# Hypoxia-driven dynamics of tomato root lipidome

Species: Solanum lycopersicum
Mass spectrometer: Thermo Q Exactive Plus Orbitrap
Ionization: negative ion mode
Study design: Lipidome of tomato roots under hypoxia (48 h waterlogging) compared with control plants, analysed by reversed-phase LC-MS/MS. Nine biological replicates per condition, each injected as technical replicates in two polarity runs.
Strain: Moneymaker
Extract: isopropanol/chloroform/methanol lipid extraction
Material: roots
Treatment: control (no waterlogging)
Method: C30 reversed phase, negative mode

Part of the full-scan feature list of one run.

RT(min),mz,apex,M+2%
0.70,158.892,6.0e4,-
0.71,117.918,4.4e5,-
0.71,119.923,1.9e5,-
0.71,340.860,1.2e5,-
0.71,116.924,7.5e4,-
0.72,171.931,7.3e4,-
0.74,148.938,1.3e5,-
0.74,194.035,8.3e4,-
0.76,100.925,4.4e5,-
0.76,341.857,2.5e5,-
0.76,102.932,6.1e4,-
0.78,342.855,3.7e5,-
0.78,196.921,1.4e5,-
0.78,343.852,1.1e5,-
0.79,142.928,5.9e5,-
0.79,146.922,5.7e5,45
0.79,147.920,2.9e5,-
0.79,151.988,1.2e5,-
0.79,490.786,6.5e4,-
0.81,101.940,2.4e5,-
0.81,129.935,1.1e5,-
0.81,106.917,6.7e4,-
0.82,117.935,6.2e5,-
0.82,114.933,6.0e5,-
0.82,101.932,5.3e5,-
0.82,261.914,3.7e5,-
0.82,260.916,2.5e5,-
0.85,132.867,6.1e5,-
0.85,175.865,1.3e5,-
0.87,186.918,6.8e5,-
0.87,288.859,6.7e5,-
0.87,282.778,6.6e5,-
0.87,286.862,6.5e5,-
0.87,111.007,6.4e5,-
0.87,453.154,6.3e5,-
0.87,278.830,6.0e5,-
0.87,157.050,6.0e5,-
0.87,294.804,5.8e5,-
0.87,459.164,5.7e5,-
0.87,280.909,5.5e5,-
0.87,463.183,5.4e5,-
0.87,380.852,5.2e5,-
0.87,385.114,5.2e5,-
0.87,300.749,5.0e5,-
0.87,292.807,5.0e5,-
0.87,240.028,4.8e5,-
0.87,421.091,4.7e5,-
0.87,358.130,4.5e5,-
0.87,328.839,4.4e5,-
0.87,348.054,4.3e5,-
0.87,390.881,4.3e5,-
0.87,448.191,4.0e5,-
0.87,131.034,3.9e5,-
0.87,358.083,3.8e5,-
0.87,372.820,3.8e5,-
0.87,623.240,3.7e5,-
0.87,234.070,3.7e5,-
0.87,302.746,3.6e5,-
0.87,318.810,3.6e5,-
0.87,320.807,3.5e5,-
0.87,348.896,3.5e5,-
0.87,469.195,3.5e5,-
0.87,437.204,3.5e5,-
0.87,145.013,3.4e5,-
0.87,127.037,3.3e5,-
0.87,370.823,3.1e5,-
0.87,351.131,3.1e5,-
0.87,176.889,3.1e5,-
0.87,134.864,3.0e5,-
0.87,374.125,2.7e5,-
0.87,377.146,2.6e5,-
0.87,162.842,2.6e5,-
0.87,272.877,2.6e5,-
0.87,565.193,2.4e5,-
0.87,507.208,2.4e5,-
0.87,306.830,2.4e5,-
0.87,196.025,2.4e5,-
0.87,363.131,2.3e5,-
0.87,441.172,2.3e5,-
0.87,188.915,2.2e5,-
0.87,250.822,2.2e5,-
0.87,447.152,2.1e5,-
0.87,301.088,2.0e5,-
0.87,417.062,2.0e5,-
0.87,669.246,1.7e5,-
0.87,225.061,1.7e5,-
0.87,313.106,1.6e5,-
0.87,130.963,1.5e5,-
0.90,168.857,6.2e5,-
0.90,369.132,6.0e5,-
0.90,224.819,5.9e5,-
0.90,299.091,5.2e5,-
0.90,309.120,5.2e5,-
0.90,297.111,5.2e5,-
0.90,338.867,5.0e5,-
0.90,555.164,4.9e5,-
0.90,260.851,4.8e5,-
0.90,226.996,3.9e5,-
0.90,411.143,3.8e5,-
0.90,330.836,3.5e5,-
0.90,215.033,3.5e5,-
0.90,495.200,3.4e5,-
0.90,341.101,3.3e5,-
0.90,262.848,3.0e5,-
0.90,382.849,2.9e5,-
0.90,481.185,2.9e5,-
0.90,419.157,2.9e5,-
0.90,395.111,2.7e5,-
0.90,439.138,2.6e5,-
0.90,367.116,2.6e5,-
0.90,308.781,2.6e5,-
0.90,601.228,2.4e5,-
0.90,461.203,2.4e5,-
0.90,366.093,2.2e5,-
0.90,383.148,2.2e5,-
0.90,469.220,2.2e5,-
0.90,439.118,2.0e5,-
0.90,406.855,1.9e5,-
0.90,255.028,1.9e5,-
0.90,115.002,1.5e5,-
0.90,511.195,1.5e5,-
0.93,381.132,2.3e5,-
0.93,409.126,2.2e5,-
0.93,391.162,2.2e5,-
0.93,213.963,2.1e5,-
0.93,425.123,1.9e5,-
0.93,112.979,1.9e5,-
0.93,173.868,1.9e5,-
0.93,228.993,1.8e5,-
0.93,383.113,1.8e5,-
0.95,379.162,5.6e5,-
0.95,365.137,5.5e5,-
0.95,439.156,4.4e5,-
0.95,295.096,4.2e5,-
0.95,163.024,4.1e5,-
0.95,421.173,3.7e5,-
0.95,112.981,3.4e5,-
0.95,281.077,3.3e5,-
0.95,235.061,3.0e5,-
0.95,449.168,3.0e5,-
0.95,172.024,2.9e5,-
0.95,427.174,2.9e5,-
0.95,213.015,2.4e5,-
0.95,248.093,2.3e5,-
0.95,375.167,2.3e5,-
0.95,329.121,2.3e5,-
0.95,296.083,1.9e5,-
0.95,237.077,1.8e5,-
0.95,485.198,1.8e5,-
0.95,463.220,1.8e5,-
0.95,263.104,1.8e5,-
0.95,409.163,1.7e5,-
0.95,143.034,1.6e5,-
0.95,187.061,1.4e5,-
0.95,179.055,1.3e5,-
0.98,147.065,5.7e5,-
0.98,181.050,5.5e5,-
0.98,214.145,5.4e5,-
0.98,293.080,5.3e5,-
0.98,113.023,5.2e5,-
0.98,483.201,5.1e5,-
0.98,201.076,4.7e5,-
0.98,307.096,4.5e5,-
0.98,167.034,4.4e5,-
0.98,433.172,4.4e5,-
0.98,249.062,4.2e5,-
0.98,279.100,4.2e5,-
0.98,278.088,4.2e5,-
0.98,271.119,4.2e5,-
0.98,231.087,3.5e5,-
0.98,467.205,3.5e5,-
0.98,505.230,3.4e5,-
0.98,403.198,3.4e5,-
0.98,321.146,3.3e5,-
0.98,477.235,3.3e5,-
0.98,193.050,3.3e5,-
0.98,301.072,3.1e5,-
0.98,335.127,3.0e5,-
0.98,423.143,3.0e5,-
0.98,479.251,3.0e5,-
0.98,395.192,2.9e5,-
0.98,321.111,2.8e5,-
0.98,507.245,2.8e5,-
0.98,351.122,2.8e5,-
0.98,179.034,2.8e5,-
0.98,213.077,2.7e5,-
0.98,183.897,2.7e5,-
0.98,145.040,2.5e5,-
0.98,319.131,2.4e5,-
0.98,270.057,2.4e5,-
0.98,333.112,2.3e5,-
0.98,441.154,2.3e5,-
0.98,189.076,2.3e5,-
0.98,203.056,2.2e5,-
0.98,450.207,2.1e5,-
0.98,445.172,2.0e5,-
0.98,247.082,2.0e5,-
0.98,477.199,2.0e5,-
0.98,403.234,2.0e5,-
0.98,232.083,2.0e5,-
0.98,309.111,1.9e5,-
0.98,535.276,1.9e5,-
0.98,305.125,1.9e5,-
0.98,259.064,1.7e5,-
0.98,387.203,1.7e5,-
0.98,200.129,1.6e5,-
0.98,211.061,1.5e5,-
0.98,311.127,1.5e5,-
0.98,159.029,1.4e5,-
0.98,371.136,1.3e5,-
1.01,257.140,6.7e5,-
1.01,257.103,6.6e5,-
1.01,229.108,6.6e5,-
1.01,435.188,6.2e5,-
1.01,178.044,6.1e5,-
1.01,149.023,5.8e5,-
1.01,569.245,5.0e5,-
1.01,117.054,5.0e5,-
1.01,225.113,4.8e5,-
1.01,289.130,4.8e5,-
1.01,175.097,4.6e5,-
1.01,203.092,4.4e5,-
1.01,241.108,4.3e5,-
1.01,261.098,4.2e5,-
1.01,143.070,4.1e5,-
1.01,163.039,4.0e5,-
1.01,155.070,4.0e5,-
1.01,417.214,3.9e5,-
1.01,117.018,3.8e5,-
1.01,273.135,3.8e5,-
1.01,227.071,3.7e5,-
1.01,303.109,3.7e5,-
1.01,259.119,3.7e5,-
1.01,343.140,3.4e5,-
1.01,271.155,3.3e5,-
1.01,301.120,3.3e5,-
1.01,130.943,3.2e5,-
1.01,491.214,3.2e5,-
1.01,393.178,3.0e5,-
1.01,209.045,3.0e5,-
1.01,347.172,2.9e5,-
1.01,301.130,2.9e5,-
1.01,207.066,2.9e5,-
1.01,231.124,2.9e5,-
1.01,253.108,2.9e5,-
1.01,475.219,2.8e5,-
1.01,341.197,2.8e5,-
1.01,263.114,2.7e5,-
1.01,331.140,2.7e5,-
1.01,166.050,2.7e5,-
1.01,103.039,2.6e5,-
1.01,275.150,2.5e5,-
1.01,155.107,2.5e5,-
1.01,275.114,2.4e5,-
1.01,267.124,2.4e5,-
1.01,247.119,2.4e5,-
1.01,361.151,2.4e5,-
1.01,183.066,2.4e5,-
1.01,625.271,2.3e5,-
1.01,115.039,2.3e5,-
1.01,243.087,2.2e5,-
1.01,179.071,2.2e5,-
1.01,195.066,2.2e5,-
1.01,154.050,2.2e5,-
1.01,373.187,2.1e5,-
1.01,161.081,2.1e5,-
1.01,289.166,1.9e5,-
1.01,247.135,1.9e5,-
1.01,341.161,1.9e5,-
1.01,333.156,1.9e5,-
1.01,297.135,1.8e5,-
1.01,389.182,1.8e5,-
1.01,265.120,1.8e5,-
1.01,359.172,1.7e5,-
1.01,273.098,1.6e5,-
1.01,461.240,1.6e5,-
1.01,373.151,1.5e5,-
1.01,299.114,1.4e5,-
1.01,175.060,1.4e5,-
1.01,419.193,1.3e5,-
1.01,369.192,1.3e5,-
1.03,213.113,6.5e5,-
1.03,493.230,6.0e5,-
1.03,157.086,6.0e5,-
1.03,297.171,5.7e5,-
1.03,497.224,4.8e5,-
1.03,583.261,4.5e5,-
1.03,245.139,4.4e5,-
1.03,611.256,4.1e5,-
1.03,231.160,3.8e5,-
1.03,238.072,3.8e5,-
1.03,307.155,3.7e5,-
1.03,125.096,3.3e5,-
1.03,793.438,3.3e5,-
1.03,323.187,2.8e5,-
1.03,135.044,2.6e5,-
1.03,259.155,2.5e5,-
1.03,209.081,2.4e5,-
1.03,305.118,2.3e5,-
1.03,299.187,2.2e5,-
1.03,311.151,2.1e5,-
1.03,245.103,2.0e5,-
1.03,131.060,2.0e5,-
1.03,195.102,1.9e5,-
1.03,287.002,1.8e5,-
1.03,281.140,1.7e5,-
1.03,154.014,1.7e5,-
1.03,283.119,1.7e5,-
1.03,233.103,1.5e5,-
1.03,122.024,1.4e5,-
1.06,183.102,5.7e5,-
1.06,185.118,5.4e5,-
1.06,181.086,5.2e5,-
1.06,235.170,4.5e5,-
1.06,303.145,4.2e5,-
1.06,285.171,4.0e5,-
1.06,232.044,3.6e5,-
1.06,363.167,2.7e5,-
1.06,271.028,2.7e5,-
1.06,217.144,2.5e5,-
1.06,251.017,2.5e5,-
1.06,241.087,2.3e5,-
1.06,153.091,2.3e5,-
1.06,179.028,2.1e5,-
1.06,168.029,1.6e5,-
1.06,273.044,1.5e5,-
1.06,259.192,1.2e5,-
1.09,152.034,4.9e5,-
1.09,329.133,3.4e5,-
1.09,150.001,3.2e5,-
1.09,265.145,1.6e5,-
1.09,135.029,1.5e5,-
1.09,197.118,1.5e5,-
1.09,242.148,1.4e5,-
1.11,199.133,4.2e5,-
1.11,165.978,3.5e5,-
1.11,239.072,2.6e5,-
1.11,491.193,1.9e5,-
1.14,255.160,6.1e5,-
1.14,283.155,5.2e5,-
1.14,315.182,5.1e5,-
1.14,209.154,3.2e5,-
1.14,311.187,3.1e5,-
1.14,213.149,3.0e5,-
1.14,381.153,3.0e5,-
1.14,211.134,2.7e5,-
1.14,329.197,2.3e5,-
1.14,177.091,2.1e5,-
1.14,323.223,1.9e5,-
1.14,337.129,1.8e5,-
1.14,128.034,1.4e5,-
1.14,340.213,1.2e5,-
1.14,158.968,1.1e5,-
1.17,257.176,6.6e5,-
1.17,207.139,4.4e5,-
1.17,392.094,4.3e5,-
1.17,343.213,3.7e5,-
1.17,325.166,3.5e5,-
1.17,279.160,3.3e5,-
1.17,101.059,3.1e5,-
1.17,285.207,3.0e5,-
1.17,296.151,2.7e5,-
1.17,343.169,2.7e5,-
1.17,269.176,2.6e5,-
1.17,355.177,2.5e5,-
1.17,318.192,2.5e5,-
1.17,287.223,2.4e5,-
1.17,361.163,2.4e5,-
1.17,225.149,2.3e5,-
1.17,281.176,2.3e5,-
1.17,283.192,2.2e5,-
1.17,355.213,2.0e5,-
1.17,551.251,2.0e5,-
1.17,423.164,1.9e5,-
1.17,268.156,1.8e5,-
1.17,239.165,1.7e5,-
1.17,357.229,1.6e5,-
1.17,305.176,1.5e5,-
1.17,245.176,1.5e5,-
1.17,313.202,1.4e5,-
1.17,341.233,1.3e5,-
1.17,319.176,1.2e5,-
1.17,337.203,1.1e5,-
1.17,297.207,1.1e5,-
1.17,227.165,1.1e5,-
1.19,195.138,6.0e5,-
1.19,201.149,5.5e5,-
1.19,153.868,4.0e5,-
1.19,313.239,3.7e5,-
1.19,414.076,3.2e5,-
1.19,271.192,2.9e5,-
1.19,215.165,2.7e5,-
1.19,361.133,2.6e5,-
1.19,418.041,2.3e5,-
1.19,413.078,2.3e5,-
1.19,428.070,2.1e5,-
1.19,397.148,1.9e5,-
1.19,307.192,1.9e5,-
1.19,118.861,1.7e5,-
1.19,339.233,1.6e5,-
